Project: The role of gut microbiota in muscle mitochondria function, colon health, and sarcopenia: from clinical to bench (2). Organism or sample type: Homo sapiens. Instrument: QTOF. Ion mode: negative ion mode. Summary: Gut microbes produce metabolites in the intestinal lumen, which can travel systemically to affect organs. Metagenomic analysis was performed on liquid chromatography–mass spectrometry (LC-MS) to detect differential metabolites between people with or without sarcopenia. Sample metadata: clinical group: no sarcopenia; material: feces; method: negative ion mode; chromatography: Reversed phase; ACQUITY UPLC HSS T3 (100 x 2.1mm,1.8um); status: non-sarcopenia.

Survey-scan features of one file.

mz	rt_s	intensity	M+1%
343.037	41	3.4e4	28
249.978	41	7.0e3	7
189.957	41	3.6e3	-
301.026	41	2.6e3	-
291.989	41	1.8e3	-
283.028	41	2.5e3	18
145.098	42	4.7e3	7
538.990	42	4.0e3	38
980.013	42	2.1e3	-
287.110	42	1.9e3	26
61.989	42	1.7e3	-
141.017	42	4.1e3	-
636.966	42	1.7e3	44
156.991	43	2.9e4	-
59.015	43	1.1e4	-
396.979	43	1.1e4	18
494.956	43	1.1e4	16
352.944	43	3.3e3	-
159.966	43	2.3e3	-
450.921	43	2.0e3	-
243.075	43	1.9e3	-
592.932	43	1.7e3	23
96.960	43	2.8e4	-
299.003	43	1.4e4	18
79.958	43	1.7e3	-
330.869	43	1.6e3	-
132.031	44	3.2e3	-
132.947	44	2.1e3	-
104.036	44	1.7e3	-
146.046	45	4.1e4	4
102.056	45	9.1e3	-
176.981	45	5.6e3	13
78.960	45	5.1e3	-
343.037	45	9.8e3	37
228.036	45	5.6e3	18
230.051	45	3.4e3	22
185.022	45	2.1e3	-
227.023	45	2.0e3	-
202.053	45	1.8e3	-
359.014	45	1.7e3	-
237.098	45	1.7e3	-
201.026	46	1.3e5	13
184.002	46	5.3e3	-
326.013	46	1.8e3	21
217.003	46	8.5e3	6
131.082	46	1.9e3	-
494.956	47	7.8e3	23
240.073	47	4.4e3	-
450.921	47	3.3e3	-
281.978	47	2.4e3	-
436.026	47	1.6e3	34
156.991	47	3.5e4	4
59.015	47	1.4e4	-
256.059	47	8.8e3	11
352.945	47	3.5e3	-
141.017	47	2.5e3	-
452.013	47	1.7e3	-
152.083	48	1.6e4	-
110.073	48	6.9e3	-
177.077	48	2.5e3	-
274.140	48	2.0e3	-
158.082	49	5.5e4	-
120.064	49	7.3e3	-
114.056	49	4.4e3	-
379.171	49	3.9e3	-
159.082	49	3.2e3	-
119.035	49	3.2e3	-
101.025	49	3.2e3	-
100.041	49	2.7e3	-
113.025	49	1.7e3	-
118.051	49	1.6e3	-
172.062	49	1.4e4	-
168.034	49	5.1e3	-
136.992	49	4.4e3	-
318.130	49	4.1e3	-
200.056	49	3.3e3	-
274.102	49	2.5e3	-
187.108	49	1.9e3	-
173.093	49	1.7e3	-
174.041	50	3.8e4	5
146.046	50	3.1e4	4
116.072	50	8.7e3	5
102.056	50	8.3e3	-
130.051	50	7.7e3	-
88.041	50	6.5e3	-
251.077	50	3.2e3	-
290.087	50	2.9e3	-
260.078	50	2.3e3	-
94.030	50	2.2e3	-
323.098	50	1.8e3	-
132.031	50	1.6e3	-
128.036	50	1.2e4	5
133.015	50	6.2e3	-
115.004	50	3.8e3	-
160.062	50	3.1e3	-
191.056	50	2.6e3	-
221.067	50	1.7e3	-
184.073	51	8.6e3	-
177.041	51	5.3e3	7
140.083	51	5.1e3	-
252.074	51	5.1e3	-
128.072	51	4.1e3	-
230.067	51	2.8e3	-
202.072	51	2.5e3	-
256.093	51	2.1e3	-
216.051	51	2.0e3	-
193.072	51	2.0e3	-
80.966	51	1.9e3	-
161.045	51	1.9e3	-
243.062	51	1.7e3	-
305.086	51	1.6e3	-
129.020	51	1.5e3	-
87.009	51	1.5e3	-
355.124	51	4.4e3	-
147.030	51	3.2e3	-
292.103	51	2.2e3	-
217.072	51	1.9e3	-
272.079	51	1.8e3	-
189.041	51	1.7e3	-
188.056	52	2.4e4	8
144.066	52	2.1e3	-
111.020	52	2.2e3	-
151.026	53	3.7e3	-
201.025	53	1.3e4	16
343.037	53	5.3e3	-
344.038	53	2.2e3	-
217.003	54	7.7e3	8
346.012	54	2.9e3	31
204.000	54	1.7e3	-
89.025	55	3.2e3	-
146.966	55	1.8e3	-
78.959	58	6.5e3	-
130.088	59	1.7e3	-
152.083	60	2.0e3	-
189.957	61	1.7e3	-
249.978	61	1.8e3	-
219.847	65	2.2e3	-
197.808	66	8.3e3	-
195.811	66	7.6e3	-
160.842	66	6.8e3	-
162.840	66	5.5e3	-
199.805	66	3.7e3	-
141.868	66	2.2e3	-
96.961	67	7.2e4	-
122.025	67	5.3e3	-
78.035	67	5.2e3	-
79.958	67	4.3e3	-
111.021	67	4.2e3	-
167.022	67	3.6e3	-
61.989	67	2.9e3	-
183.016	67	2.3e3	-
228.099	67	1.8e3	-
188.056	68	3.4e4	6
135.031	68	8.3e3	-
252.074	68	6.2e3	-
180.067	68	4.7e3	15
144.066	68	3.2e3	-
128.036	68	3.0e3	-
98.957	68	2.0e3	-
151.026	68	5.4e4	4
108.020	68	2.5e3	-
355.123	68	2.2e3	-
243.062	69	2.2e3	-
306.058	69	1.7e3	-
200.056	69	2.0e3	-
168.047	71	2.5e3	15
175.025	72	2.2e4	5
157.014	72	9.0e3	6
131.035	72	1.9e3	-
130.088	72	3.0e4	6
87.045	72	2.5e3	-
116.018	74	1.6e3	-
102.028	74	3.2e3	-
281.885	74	2.5e3	-
121.045	75	4.2e4	3
77.055	75	7.3e3	6
245.909	75	3.3e3	-
283.882	75	2.8e3	-
247.906	75	2.0e3	-
117.020	75	5.6e3	5
94.030	75	3.8e3	-
238.072	75	2.4e3	-
267.073	78	1.5e4	11
283.068	79	1.9e3	-
282.084	79	1.9e3	-
103.040	84	2.6e3	-
143.865	85	2.5e3	-
125.036	86	1.6e3	-
251.078	87	6.8e3	11
202.072	87	3.8e3	-
180.053	89	2.4e3	-
196.048	89	1.8e3	-
266.089	89	1.7e3	-
215.886	93	1.9e3	-
189.041	95	3.2e3	12
283.068	95	2.2e3	15
181.036	96	3.9e3	-
221.847	100	1.9e3	-
255.899	103	4.2e3	7
131.035	104	3.6e4	4
87.046	104	2.2e4	3
291.876	104	4.6e3	10
113.025	104	2.0e3	-
117.055	105	1.7e3	-
147.046	109	1.6e3	-
164.072	109	3.0e4	7
165.042	112	2.5e3	-
241.083	113	5.5e3	10
277.060	113	2.6e3	20
365.947	113	1.5e3	-
117.055	113	2.3e3	-
173.082	113	1.7e3	-
397.150	114	2.9e3	20
240.051	115	1.9e3	-
253.131	116	1.6e3	-
249.978	116	1.6e3	-
283.039	117	3.3e3	-
257.897	122	2.1e3	-
131.035	122	4.1e4	4
87.046	122	2.1e4	3
255.899	122	3.7e3	-
291.876	122	2.5e3	-
158.082	122	2.3e3	-
293.873	122	2.2e3	-
113.025	122	2.0e3	-
169.050	123	2.2e3	-
218.103	124	1.3e4	8
285.055	129	2.0e3	17
229.155	131	3.4e3	-
236.056	132	1.6e3	-
141.868	132	3.9e3	-
216.088	132	1.9e3	-
142.033	135	3.0e3	11
186.023	135	2.0e3	-
162.056	136	1.6e3	-
160.040	137	1.3e4	8
206.046	137	7.5e3	10
178.051	137	1.8e3	-
241.108	138	2.2e3	-
259.119	138	1.7e3	-
254.067	139	3.6e3	17
195.053	139	9.6e3	7
184.062	139	2.1e3	-
208.114	142	4.9e3	13
203.083	143	3.3e3	15
145.051	144	4.1e3	-
251.095	144	1.9e3	-
131.071	145	5.9e3	7
198.033	146	3.3e3	-
165.056	147	5.2e3	15
255.045	147	1.9e3	-
316.067	148	2.0e3	-
158.082	149	2.7e3	-
145.051	151	4.2e3	-
143.071	151	3.4e3	-
296.114	152	2.4e3	23
101.061	152	1.9e3	-
144.045	152	2.0e3	-
129.056	154	1.6e3	-
208.098	161	1.8e3	-
157.087	162	1.4e4	10
325.007	162	2.1e3	17
145.051	170	2.5e3	-
121.029	170	2.1e3	-
255.822	173	2.3e3	-
221.845	173	2.6e3	-
197.808	174	5.7e3	-
215.083	176	2.7e3	13
381.155	176	1.6e3	20
206.046	177	2.1e5	6
162.056	177	3.5e4	7
160.041	177	1.3e4	10
366.887	177	5.5e3	11
411.082	177	3.7e3	20
147.033	177	3.0e3	-
188.035	177	2.7e3	-
251.030	177	2.1e3	-
413.098	177	1.9e3	-
269.041	177	1.6e3	-
119.018	179	1.8e3	-
233.085	182	5.2e3	9
183.083	182	7.3e4	6
139.092	182	5.3e3	8
343.923	182	2.8e3	-
345.920	182	2.6e3	-
159.066	185	4.4e3	-
229.098	185	4.3e3	-
87.046	185	3.4e4	4
151.040	187	1.6e3	-
379.139	188	2.7e3	17
229.098	190	1.7e3	-
250.109	191	2.2e3	-
285.171	195	4.7e4	10
321.147	195	6.5e3	12
348.166	195	4.1e3	16
446.011	195	3.7e3	18
61.989	195	3.7e3	-
275.092	195	1.7e3	-
410.034	195	1.7e3	24
493.291	195	5.0e3	24
319.082	195	1.6e3	-
305.069	196	4.4e3	11
381.192	197	2.3e5	13
542.032	197	1.6e3	-
466.169	197	1.6e3	-
217.108	199	1.8e3	-
159.066	201	3.8e3	-
227.129	201	1.8e3	-
107.051	202	1.4e4	7
313.878	202	2.0e3	-
311.881	202	2.0e3	-
172.098	204	3.5e3	-
362.145	204	2.9e3	-
299.150	204	6.1e3	19
383.207	205	1.5e4	18
331.118	207	4.1e3	21
363.145	207	2.0e3	20
247.118	209	1.8e3	-
190.051	212	9.2e4	7
146.062	212	3.6e4	8
243.124	212	2.6e4	10
144.045	212	4.3e3	11
131.038	212	2.7e3	-
350.892	212	1.9e3	-
352.889	212	1.6e3	-
363.145	212	5.3e3	17
162.839	212	5.2e3	-
285.099	213	1.7e3	-
209.046	213	1.6e3	-
229.144	214	4.5e3	10
159.066	215	2.2e4	7
115.077	215	4.9e3	-
169.050	216	3.7e3	-
125.060	216	3.5e3	-
379.175	216	1.8e3	22
247.082	217	1.3e5	7
87.045	217	1.0e4	4
159.030	217	1.0e4	6
229.071	217	5.9e3	10
129.056	217	4.4e3	-
173.045	217	1.9e3	-
127.870	217	1.6e3	-
157.050	217	2.2e4	6
183.029	217	7.4e3	9
371.946	217	7.1e3	15
111.009	217	3.0e3	-
125.873	217	2.3e3	-
332.058	217	2.1e3	-
285.170	218	4.6e3	14
489.211	219	2.5e3	27
119.053	219	1.6e3	-
243.124	220	3.2e3	17
363.144	220	2.8e3	23
145.087	221	2.6e3	12
227.129	222	4.9e3	13
241.108	222	2.2e4	9
181.087	222	2.0e3	-
491.228	223	2.6e3	27
303.050	225	2.6e3	18
173.082	226	7.2e3	8
311.149	226	1.9e3	23
514.323	227	1.9e3	35
385.059	229	8.1e3	16
393.155	229	1.5e4	18
395.171	230	4.3e4	14
377.160	230	1.9e3	-
493.137	230	1.7e3	-
248.092	233	3.0e3	17
325.897	233	1.7e3	-
165.056	234	5.7e3	11
471.259	234	5.4e3	23
217.108	234	4.9e3	13
287.150	236	2.0e3	15
187.007	238	1.9e3	-
221.843	238	3.3e3	-
323.161	240	2.6e3	17
316.913	240	1.7e3	-
98.067	240	8.2e4	4
156.072	240	5.5e4	6
112.082	240	5.9e3	8
155.065	240	1.6e3	-
97.060	241	2.7e3	-
329.102	242	1.6e4	16
392.098	242	1.5e4	15
365.079	242	5.0e3	16
489.943	242	1.6e3	-
469.243	244	2.5e3	30
130.066	244	1.6e3	-
204.067	245	8.4e4	7
220.061	245	1.1e4	10
158.061	245	7.2e3	12
144.045	245	5.8e3	9
328.931	245	3.0e3	16
128.051	245	2.6e3	-
249.051	245	2.0e3	-
125.874	245	1.8e3	-
101.061	247	6.2e4	4
327.087	250	5.1e3	18
160.842	252	5.9e3	-
265.108	252	2.0e4	12
